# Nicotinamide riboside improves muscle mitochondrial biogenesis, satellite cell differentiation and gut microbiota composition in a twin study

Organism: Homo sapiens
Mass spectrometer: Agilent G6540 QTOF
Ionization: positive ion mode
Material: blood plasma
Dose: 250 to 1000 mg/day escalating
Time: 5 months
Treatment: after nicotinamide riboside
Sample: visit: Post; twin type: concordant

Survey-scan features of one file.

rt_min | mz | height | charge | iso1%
5.39 | 80.948 | 1.7e3 | - | -
5.39 | 222.112 | 1.2e3 | - | -
5.39 | 79.989 | 8.3e2 | - | -
5.39 | 686.435 | 5.6e2 | - | -
5.39 | 128.081 | 5.3e2 | - | -
5.39 | 315.084 | 4.6e2 | - | -
5.39 | 644.493 | 4.5e2 | - | -
5.39 | 196.124 | 4.5e2 | - | -
5.40 | 295.212 | 5.6e2 | - | -
5.40 | 265.116 | 4.9e2 | - | -
5.40 | 65.019 | 4.9e2 | - | -
5.40 | 361.122 | 3.9e2 | - | -
5.41 | 144.102 | 2.1e3 | - | -
5.41 | 628.496 | 5.0e2 | - | -
5.41 | 310.130 | 4.3e2 | - | -
5.41 | 407.070 | 3.7e2 | - | -
5.42 | 220.030 | 2.0e3 | - | -
5.42 | 145.984 | 6.5e2 | - | -
5.42 | 322.284 | 5.4e2 | - | -
5.42 | 557.441 | 4.6e2 | - | -
5.42 | 252.159 | 4.3e2 | - | -
5.42 | 432.118 | 3.8e2 | - | -
5.43 | 406.328 | 9.7e2 | - | -
5.43 | 156.113 | 4.5e2 | - | -
5.43 | 414.086 | 4.0e2 | - | -
5.44 | 241.131 | 9.1e2 | - | -
5.44 | 150.113 | 7.5e2 | - | -
5.44 | 394.163 | 6.8e2 | - | -
5.44 | 559.515 | 5.5e2 | - | -
5.44 | 196.146 | 5.3e2 | - | -
5.45 | 330.100 | 5.8e2 | - | -
5.45 | 196.141 | 4.0e2 | - | -
5.45 | 333.299 | 3.9e2 | - | -
5.46 | 309.225 | 4.9e2 | - | -
5.46 | 123.054 | 4.6e2 | - | -
5.46 | 155.053 | 3.9e2 | - | -
5.46 | 865.494 | 3.8e2 | - | -
5.46 | 152.071 | 3.7e2 | - | -
5.47 | 187.078 | 5.6e2 | - | -
5.47 | 171.186 | 4.9e2 | - | -
5.47 | 409.368 | 4.8e2 | - | -
5.48 | 386.122 | 8.8e2 | - | -
5.48 | 163.060 | 6.5e2 | - | -
5.48 | 502.199 | 6.4e2 | - | -
5.48 | 227.174 | 5.2e2 | - | -
5.48 | 358.307 | 4.9e2 | - | -
5.49 | 413.265 | 1.8e3 | - | -
5.49 | 221.026 | 1.8e3 | - | -
5.49 | 195.074 | 1.7e3 | - | -
5.49 | 685.433 | 1.1e3 | - | -
5.49 | 367.142 | 1.0e3 | - | -
5.49 | 266.170 | 8.9e2 | - | -
5.49 | 408.310 | 4.5e2 | - | -
5.49 | 145.050 | 4.5e2 | - | -
5.49 | 587.550 | 4.2e2 | - | -
5.50 | 359.123 | 1.7e3 | - | -
5.50 | 145.097 | 1.1e3 | - | -
5.50 | 82.944 | 8.5e2 | - | -
5.51 | 600.461 | 5.8e2 | - | -
5.51 | 390.104 | 5.1e2 | - | -
5.51 | 339.340 | 4.8e2 | - | -
5.51 | 378.322 | 4.8e2 | - | -
5.51 | 224.093 | 4.8e2 | - | -
5.51 | 407.333 | 4.6e2 | - | -
5.52 | 180.087 | 2.1e3 | - | -
5.52 | 413.082 | 2.0e3 | - | -
5.52 | 266.173 | 1.1e3 | - | -
5.52 | 237.168 | 8.2e2 | - | -
5.52 | 206.061 | 6.9e2 | - | -
5.52 | 265.022 | 6.0e2 | - | -
5.53 | 183.075 | 1.1e3 | - | -
5.53 | 199.101 | 9.1e2 | - | -
5.53 | 376.304 | 6.4e2 | - | -
5.53 | 362.330 | 5.8e2 | - | -
5.53 | 202.067 | 5.7e2 | - | -
5.53 | 208.134 | 5.0e2 | - | -
5.54 | 56.049 | 1.0e3 | - | -
5.54 | 414.268 | 6.7e2 | - | -
5.54 | 122.054 | 4.8e2 | - | -
5.54 | 196.125 | 4.6e2 | - | -
5.54 | 156.948 | 4.4e2 | - | -
5.54 | 145.075 | 4.0e2 | - | -
5.54 | 148.097 | 3.7e2 | - | -
5.55 | 295.209 | 6.4e2 | - | -
5.56 | 128.082 | 4.0e2 | - | -
5.57 | 432.118 | 5.7e2 | - | -
5.57 | 615.484 | 4.6e2 | - | -
5.58 | 441.995 | 1.7e3 | - | -
5.58 | 187.058 | 6.3e2 | - | -
5.58 | 185.958 | 4.8e2 | - | -
5.58 | 114.065 | 4.3e2 | - | -
5.58 | 189.085 | 4.1e2 | - | -
5.59 | 148.003 | 2.0e3 | - | -
5.59 | 839.018 | 1.5e3 | - | -
5.59 | 692.025 | 1.1e3 | - | -
5.59 | 278.124 | 9.9e2 | - | -
5.59 | 143.048 | 8.4e2 | - | -
5.59 | 714.004 | 8.0e2 | - | -
5.59 | 400.030 | 7.8e2 | - | -
5.59 | 295.213 | 7.3e2 | - | -
5.59 | 588.991 | 7.3e2 | - | -
5.59 | 256.173 | 6.2e2 | - | -
5.59 | 273.017 | 5.5e2 | - | -
5.59 | 572.232 | 5.5e2 | - | -
5.59 | 266.224 | 5.3e2 | - | -
5.59 | 363.310 | 4.0e2 | - | -
5.59 | 312.323 | 3.7e2 | - | -
5.60 | 295.000 | 1.7e3 | - | -
5.60 | 212.103 | 1.5e3 | - | -
5.60 | 382.377 | 1.2e3 | - | -
5.60 | 132.076 | 3.8e2 | - | -
5.61 | 316.982 | 1.7e3 | - | -
5.61 | 208.132 | 5.3e2 | - | -
5.61 | 305.959 | 4.0e2 | - | -
5.62 | 309.226 | 6.6e2 | - | -
5.62 | 111.055 | 5.2e2 | - | -
5.63 | 155.081 | 5.6e2 | - | -
5.63 | 103.049 | 4.8e2 | - | -
5.63 | 702.536 | 4.1e2 | - | -
5.65 | 223.154 | 7.9e2 | - | -
5.66 | 199.129 | 1.9e3 | - | -
5.66 | 158.964 | 1.9e3 | - | -
5.66 | 90.977 | 1.6e3 | - | -
5.66 | 413.265 | 1.6e3 | - | -
5.66 | 203.054 | 1.4e3 | - | -
5.66 | 362.925 | 1.2e3 | - | -
5.66 | 216.923 | 6.9e2 | - | -
5.66 | 559.515 | 5.8e2 | - | -
5.66 | 227.176 | 5.7e2 | - | -
5.66 | 217.103 | 5.4e2 | - | -
5.66 | 351.329 | 4.4e2 | - | -
5.66 | 266.173 | 3.8e2 | - | -
5.67 | 173.079 | 1.8e3 | - | -
5.67 | 430.911 | 1.6e3 | - | -
5.67 | 144.063 | 1.4e3 | - | -
5.67 | 294.939 | 1.1e3 | - | -
5.67 | 105.042 | 1.1e3 | - | -
5.67 | 439.381 | 9.3e2 | - | -
5.67 | 250.178 | 9.0e2 | - | -
5.67 | 360.322 | 8.8e2 | - | -
5.67 | 336.313 | 5.2e2 | - | -
5.67 | 235.129 | 4.5e2 | - | -
5.67 | 215.126 | 3.9e2 | - | -
5.68 | 189.122 | 1.1e3 | - | -
5.68 | 217.154 | 5.5e2 | - | -
5.68 | 155.118 | 3.7e2 | - | -
5.69 | 277.089 | 1.4e3 | - | -
5.69 | 124.039 | 4.9e2 | - | -
5.69 | 133.981 | 4.5e2 | - | -
5.69 | 80.947 | 4.2e2 | - | -
5.70 | 395.355 | 8.1e2 | - | -
5.70 | 134.966 | 6.6e2 | - | -
5.70 | 243.287 | 6.5e2 | - | -
5.70 | 208.135 | 5.9e2 | - | -
5.70 | 312.327 | 4.6e2 | - | -
5.71 | 212.146 | 1.0e3 | - | -
5.71 | 784.527 | 9.1e2 | 1 | 47
5.71 | 251.148 | 4.9e2 | - | -
5.71 | 322.286 | 4.5e2 | - | -
5.72 | 210.160 | 6.4e2 | - | -
5.72 | 242.221 | 5.4e2 | - | -
5.72 | 262.254 | 5.2e2 | - | -
5.72 | 436.341 | 4.9e2 | - | -
5.73 | 129.102 | 1.0e3 | - | -
5.73 | 317.057 | 6.0e2 | - | -
5.73 | 363.311 | 5.3e2 | - | -
5.73 | 679.511 | 4.7e2 | - | -
5.73 | 149.023 | 4.6e2 | - | -
5.73 | 141.067 | 4.6e2 | - | -
5.73 | 57.033 | 4.1e2 | - | -
5.73 | 282.280 | 3.7e2 | - | -
5.74 | 56.049 | 1.3e3 | - | -
5.75 | 168.123 | 1.3e3 | - | -
5.75 | 148.097 | 8.7e2 | - | -
5.75 | 266.222 | 4.7e2 | - | -
5.76 | 237.232 | 4.2e2 | - | -
5.77 | 239.149 | 1.2e3 | - | -
5.77 | 223.155 | 1.1e3 | - | -
5.77 | 114.065 | 1.0e3 | - | -
5.77 | 794.525 | 6.4e2 | - | -
5.77 | 90.935 | 5.9e2 | - | -
5.77 | 139.052 | 4.1e2 | - | -
5.77 | 181.133 | 4.0e2 | - | -
5.78 | 136.048 | 1.7e3 | - | -
5.78 | 170.033 | 8.9e2 | - | -
5.78 | 644.493 | 5.8e2 | - | -
5.78 | 281.195 | 4.5e2 | - | -
5.79 | 284.294 | 1.2e3 | - | -
5.79 | 159.114 | 8.5e2 | - | -
5.79 | 453.399 | 6.6e2 | - | -
5.79 | 199.126 | 5.3e2 | - | -
5.79 | 306.001 | 5.1e2 | - | -
5.79 | 428.334 | 5.1e2 | - | -
5.79 | 259.094 | 4.8e2 | - | -
5.80 | 380.335 | 1.3e3 | - | -
5.80 | 395.359 | 5.9e2 | - | -
5.80 | 428.383 | 3.7e2 | - | -
5.81 | 111.091 | 4.5e2 | - | -
5.81 | 413.267 | 4.0e2 | - | -
5.81 | 179.128 | 3.8e2 | - | -
5.82 | 212.103 | 1.5e3 | - | -
5.82 | 309.227 | 5.7e2 | - | -
5.82 | 316.321 | 5.4e2 | - | -
5.82 | 145.076 | 5.1e2 | - | -
5.82 | 176.141 | 3.9e2 | - | -
5.83 | 237.170 | 8.3e2 | - | -
5.83 | 189.087 | 8.1e2 | - | -
5.83 | 256.176 | 6.5e2 | - | -
5.83 | 203.102 | 6.4e2 | - | -
5.83 | 285.298 | 5.3e2 | - | -
5.83 | 513.418 | 5.1e2 | - | -
5.83 | 134.019 | 4.5e2 | - | -
5.83 | 572.233 | 4.4e2 | - | -
5.85 | 161.093 | 1.4e3 | - | -
5.85 | 180.088 | 1.3e3 | - | -
5.85 | 56.049 | 1.1e3 | - | -
5.85 | 752.498 | 5.6e2 | - | -
5.85 | 213.197 | 4.2e2 | - | -
5.85 | 181.092 | 3.7e2 | - | -
5.86 | 226.159 | 9.8e2 | - | -
5.86 | 110.026 | 9.3e2 | - | -
5.86 | 138.058 | 7.8e2 | - | -
5.86 | 707.492 | 6.2e2 | - | -
5.86 | 174.125 | 5.1e2 | - | -
5.86 | 152.118 | 5.0e2 | - | -
5.86 | 162.076 | 4.7e2 | - | -
5.86 | 416.143 | 4.6e2 | - | -
5.86 | 436.336 | 4.0e2 | - | -
5.86 | 425.370 | 3.8e2 | - | -
5.87 | 227.174 | 8.7e2 | - | -
5.87 | 210.161 | 7.6e2 | - | -
5.87 | 182.986 | 7.5e2 | - | -
5.87 | 157.132 | 6.1e2 | - | -
5.87 | 557.449 | 5.3e2 | - | -
5.87 | 169.060 | 3.7e2 | - | -
5.87 | 80.948 | 3.7e2 | - | -
5.88 | 310.311 | 1.7e3 | - | -
5.88 | 185.127 | 5.7e2 | - | -
5.88 | 322.283 | 5.4e2 | - | -
5.88 | 312.325 | 5.2e2 | - | -
5.88 | 165.112 | 4.7e2 | - | -
5.89 | 197.129 | 4.0e2 | - | -
5.90 | 198.089 | 1.9e3 | - | -
5.90 | 212.147 | 1.0e3 | - | -
5.90 | 209.138 | 6.3e2 | - | -
5.90 | 196.149 | 5.6e2 | - | -
5.90 | 179.127 | 5.5e2 | - | -
5.90 | 187.057 | 3.7e2 | - | -
5.91 | 58.065 | 3.9e2 | - | -
5.92 | 166.122 | 5.6e2 | - | -
5.92 | 209.103 | 4.3e2 | - | -
5.93 | 251.186 | 1.0e3 | - | -
5.93 | 116.070 | 9.7e2 | - | -
5.93 | 237.234 | 5.6e2 | - | -
5.93 | 308.297 | 5.1e2 | - | -
5.93 | 272.234 | 5.0e2 | - | -
5.93 | 224.175 | 3.7e2 | - | -
5.94 | 383.400 | 8.9e2 | - | -
5.94 | 143.118 | 7.0e2 | - | -
5.94 | 148.112 | 4.4e2 | - | -
5.94 | 628.499 | 4.4e2 | - | -
5.94 | 240.197 | 4.1e2 | - | -
5.94 | 115.087 | 3.9e2 | - | -
5.95 | 350.326 | 1.2e3 | - | -
5.95 | 198.160 | 1.2e3 | - | -
5.95 | 336.319 | 7.8e2 | - | -
5.95 | 148.097 | 7.4e2 | - | -
5.95 | 162.116 | 5.9e2 | - | -
5.95 | 527.435 | 5.9e2 | - | -
5.95 | 261.147 | 5.8e2 | - | -
5.95 | 571.461 | 5.1e2 | - | -
5.95 | 317.055 | 4.9e2 | - | -
5.95 | 133.081 | 4.1e2 | - | -
5.96 | 122.054 | 6.7e2 | - | -
5.96 | 428.386 | 6.1e2 | - | -
5.96 | 282.278 | 5.2e2 | - | -
5.96 | 538.539 | 4.2e2 | - | -
5.97 | 157.170 | 1.4e3 | - | -
5.97 | 216.969 | 6.2e2 | - | -
5.97 | 199.130 | 5.9e2 | - | -
5.97 | 250.176 | 5.2e2 | - | -
5.97 | 181.133 | 5.0e2 | - | -
5.98 | 382.379 | 1.4e3 | - | -
5.98 | 176.104 | 1.2e3 | - | -
5.98 | 251.182 | 7.2e2 | - | -
5.98 | 425.364 | 5.6e2 | - | -
5.98 | 322.284 | 4.8e2 | - | -
5.98 | 79.989 | 3.9e2 | - | -
5.99 | 56.049 | 2.0e3 | - | -
5.99 | 164.029 | 1.6e3 | - | -
5.99 | 171.077 | 1.3e3 | - | -
5.99 | 147.075 | 1.2e3 | - | -
5.99 | 244.191 | 6.5e2 | - | -
5.99 | 189.086 | 5.7e2 | - | -
5.99 | 162.076 | 5.2e2 | - | -
5.99 | 309.231 | 4.5e2 | - | -
5.99 | 469.394 | 4.3e2 | - | -
6.00 | 288.290 | 1.3e3 | - | -
6.00 | 173.089 | 9.6e2 | - | -
6.00 | 395.357 | 7.1e2 | - | -
6.00 | 152.101 | 3.8e2 | - | -
6.01 | 284.295 | 1.4e3 | - | -
6.01 | 208.132 | 5.3e2 | - | -
6.02 | 392.290 | 1.0e3 | - | -
6.02 | 193.143 | 8.7e2 | - | -
6.02 | 203.110 | 5.6e2 | - | -
6.02 | 123.055 | 4.4e2 | - | -
6.02 | 317.057 | 4.0e2 | - | -
6.02 | 143.153 | 3.7e2 | - | -
6.03 | 197.091 | 1.4e3 | - | -
6.03 | 195.185 | 5.7e2 | - | -
6.03 | 111.053 | 3.7e2 | - | -
6.04 | 251.186 | 7.2e2 | - | -
6.04 | 149.023 | 6.4e2 | - | -
6.04 | 333.300 | 5.2e2 | - | -
6.04 | 89.060 | 5.0e2 | - | -
6.04 | 166.086 | 4.0e2 | - | -
6.05 | 310.311 | 1.9e3 | 1 | 29
6.05 | 276.195 | 7.0e2 | - | -
6.06 | 658.510 | 7.3e2 | - | -
6.06 | 158.154 | 7.1e2 | - | -
6.06 | 664.459 | 7.0e2 | - | -
6.06 | 256.176 | 6.6e2 | - | -
6.07 | 452.394 | 1.4e3 | 1 | 27
6.07 | 184.072 | 7.9e2 | - | -
6.07 | 223.152 | 4.5e2 | - | -
6.08 | 708.506 | 5.3e2 | - | -
6.08 | 266.225 | 5.1e2 | - | -
6.08 | 391.342 | 3.9e2 | - | -
6.08 | 322.284 | 3.8e2 | - | -
6.09 | 196.125 | 5.9e2 | - | -
6.09 | 155.117 | 3.8e2 | - | -
6.10 | 64.016 | 1.7e3 | - | -
6.10 | 394.164 | 7.3e2 | - | -
6.11 | 173.079 | 9.0e2 | - | -
6.11 | 203.114 | 7.5e2 | - | -
6.11 | 176.103 | 7.2e2 | - | -
6.11 | 226.158 | 5.8e2 | - | -
6.11 | 325.201 | 3.7e2 | - | -
6.12 | 239.150 | 8.8e2 | - | -
6.12 | 187.057 | 5.1e2 | - | -
6.13 | 141.066 | 6.7e2 | - | -
6.13 | 225.133 | 5.3e2 | - | -
6.13 | 127.086 | 4.6e2 | - | -
6.13 | 333.297 | 4.1e2 | - | -
6.13 | 572.234 | 3.8e2 | - | -
6.14 | 162.124 | 6.4e2 | - | -
6.14 | 538.537 | 3.8e2 | - | -
6.15 | 227.175 | 7.5e2 | - | -
6.15 | 209.137 | 7.0e2 | - | -
6.15 | 203.064 | 6.8e2 | - | -
6.15 | 167.012 | 6.0e2 | - | -
6.15 | 145.097 | 3.8e2 | - | -
6.17 | 664.456 | 8.2e2 | - | -
6.17 | 139.049 | 6.2e2 | - | -
6.17 | 142.947 | 5.6e2 | - | -
6.17 | 237.231 | 5.6e2 | - | -
6.17 | 242.224 | 5.1e2 | - | -
6.17 | 615.488 | 4.5e2 | - | -
6.17 | 497.425 | 4.3e2 | - | -
6.17 | 182.962 | 4.0e2 | - | -
6.17 | 279.161 | 3.8e2 | - | -
6.17 | 210.162 | 3.8e2 | - | -
6.18 | 179.127 | 5.4e2 | - | -
6.18 | 702.533 | 3.8e2 | - | -
6.18 | 165.111 | 3.7e2 | - | -
6.19 | 295.210 | 5.6e2 | - | -
6.19 | 197.129 | 3.8e2 | - | -
6.20 | 180.086 | 8.2e2 | - | -
6.20 | 155.082 | 6.3e2 | - | -
6.20 | 185.131 | 5.4e2 | - | -
6.21 | 614.484 | 8.8e2 | - | -
6.21 | 223.988 | 7.5e2 | - | -
6.21 | 199.129 | 5.4e2 | - | -
6.21 | 351.330 | 4.1e2 | - | -
6.22 | 195.185 | 4.8e2 | - | -
6.22 | 138.057 | 4.3e2 | - | -
6.22 | 469.395 | 4.1e2 | - | -
6.23 | 663.454 | 1.2e3 | - | -
6.23 | 436.338 | 9.7e2 | 1 | 43
6.23 | 227.154 | 6.1e2 | - | -
6.23 | 149.024 | 5.6e2 | - | -
6.24 | 116.070 | 5.8e2 | - | -
6.24 | 174.124 | 4.5e2 | - | -
6.25 | 150.113 | 9.5e2 | - | -
6.25 | 316.319 | 5.0e2 | - | -
6.26 | 162.075 | 9.1e2 | - | -
6.26 | 675.675 | 4.2e2 | - | -
6.26 | 225.128 | 4.1e2 | - | -
6.27 | 383.398 | 1.1e3 | 1 | 25
6.27 | 453.395 | 4.8e2 | - | -
6.27 | 147.982 | 4.0e2 | - | -
6.28 | 409.369 | 4.6e2 | - | -
6.28 | 497.422 | 3.7e2 | - | -
6.29 | 353.073 | 9.3e2 | - | -
6.29 | 210.159 | 5.4e2 | - | -
6.29 | 131.161 | 4.2e2 | - | -
6.29 | 146.082 | 3.9e2 | - | -
6.29 | 123.054 | 3.7e2 | - | -
6.30 | 347.064 | 1.7e3 | - | -
